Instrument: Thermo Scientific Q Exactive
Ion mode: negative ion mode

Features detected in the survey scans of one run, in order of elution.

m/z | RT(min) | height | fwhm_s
116.929 | 3.81 | 4.7e5 | 42
180.030 | 3.82 | 1.3e5 | 30
192.049 | 3.82 | 5.7e5 | 7
185.075 | 3.82 | 2.0e5 | 19
199.090 | 3.82 | 1.3e5 | 18
334.095 | 3.83 | 1.9e5 | 8
510.252 | 3.83 | 1.6e5 | 8
225.994 | 3.83 | 1.3e5 | 17
149.061 | 3.85 | 2.3e5 | 8
172.040 | 3.85 | 1.8e5 | 17
158.123 | 3.86 | 1.6e5 | 15
223.997 | 3.86 | 3.8e5 | 17
200.075 | 3.87 | 1.3e5 | 8
135.045 | 3.87 | 8.3e5 | 29
146.025 | 3.87 | 7.1e5 | 26
157.996 | 3.87 | 2.2e5 | 11
381.192 | 3.89 | 2.6e5 | 8
555.272 | 3.90 | 7.2e5 | 10
496.274 | 3.90 | 1.8e5 | 12
528.263 | 3.90 | 1.3e5 | 14
498.289 | 3.90 | 5.2e5 | 9
208.044 | 3.90 | 1.8e5 | 9
157.998 | 3.91 | 1.7e5 | 7
148.040 | 3.91 | 9.7e5 | 27
349.086 | 3.91 | 3.6e5 | 9
176.072 | 3.91 | 1.3e5 | 29
129.092 | 3.95 | 8.9e5 | 10
507.272 | 3.96 | 2.9e5 | 8
88.012 | 3.96 | 1.3e5 | 14
106.041 | 3.99 | 9.9e5 | 2
177.040 | 3.99 | 4.3e5 | 17
267.090 | 4.02 | 4.6e5 | 10
147.066 | 4.03 | 1.4e5 | 13
187.134 | 4.04 | 1.2e5 | 5
241.030 | 4.04 | 1.9e5 | 9
467.156 | 4.04 | 1.8e5 | 10
215.015 | 4.04 | 1.7e5 | 20
334.252 | 4.06 | 1.4e5 | 5
470.211 | 4.08 | 2.0e5 | 4
192.067 | 4.08 | 1.3e5 | 7
